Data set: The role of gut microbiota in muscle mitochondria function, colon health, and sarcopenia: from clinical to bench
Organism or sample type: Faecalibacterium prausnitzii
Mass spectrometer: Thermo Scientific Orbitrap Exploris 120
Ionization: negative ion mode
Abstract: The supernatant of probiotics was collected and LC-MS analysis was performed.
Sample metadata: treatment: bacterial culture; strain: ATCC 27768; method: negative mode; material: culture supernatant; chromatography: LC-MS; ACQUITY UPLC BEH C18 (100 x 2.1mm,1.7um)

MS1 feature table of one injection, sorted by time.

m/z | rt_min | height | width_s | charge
290.1 | 4.26 | 7.4e5 | 3 | -
458.0 | 4.26 | 6.1e5 | 3 | -
519.8 | 4.26 | 6.0e5 | 3 | -
244.0 | 4.26 | 5.8e5 | 5 | -
391.2 | 4.26 | 5.1e5 | 3 | -
469.1 | 4.26 | 4.4e5 | 3 | 1
443.2 | 4.26 | 4.3e5 | 4 | -
184.1 | 4.26 | 4.0e5 | 5 | -
457.2 | 4.26 | 3.9e5 | 3 | -
461.7 | 4.26 | 3.6e5 | 3 | -
783.4 | 4.26 | 3.1e5 | 3 | 1
432.2 | 4.26 | 3.0e5 | 3 | -
642.3 | 4.26 | 2.1e5 | 4 | 1
458.5 | 4.26 | 2.0e5 | 3 | -
431.7 | 4.26 | 2.0e5 | 3 | -
406.1 | 4.26 | 2.0e5 | 5 | -
391.7 | 4.26 | 2.0e5 | 5 | -
775.8 | 4.26 | 1.9e5 | 3 | -
469.6 | 4.26 | 1.8e5 | 3 | -
416.1 | 4.26 | 1.5e5 | 4 | -
336.1 | 4.26 | 1.5e5 | 3 | -
243.1 | 4.26 | 1.4e5 | 3 | -
753.3 | 4.26 | 1.3e5 | 5 | -
530.3 | 4.26 | 1.1e5 | 4 | -
386.1 | 4.27 | 2.4e6 | 3 | 1
236.0 | 4.27 | 1.9e6 | 3 | 1
474.2 | 4.27 | 1.5e6 | 5 | 1
260.0 | 4.27 | 1.3e6 | 3 | -
347.2 | 4.27 | 1.1e6 | 3 | -
519.3 | 4.27 | 1.1e6 | 3 | 1
715.3 | 4.27 | 6.8e5 | 3 | 1
428.7 | 4.27 | 6.3e5 | 3 | -
246.1 | 4.27 | 5.7e5 | 3 | -
361.1 | 4.27 | 4.6e5 | 3 | -
256.1 | 4.27 | 3.5e5 | 3 | -
455.7 | 4.27 | 3.4e5 | 3 | -
291.1 | 4.27 | 3.4e5 | 4 | -
535.2 | 4.27 | 3.3e5 | 3 | -
302.1 | 4.27 | 3.3e5 | 4 | -
228.1 | 4.27 | 3.1e5 | 3 | -
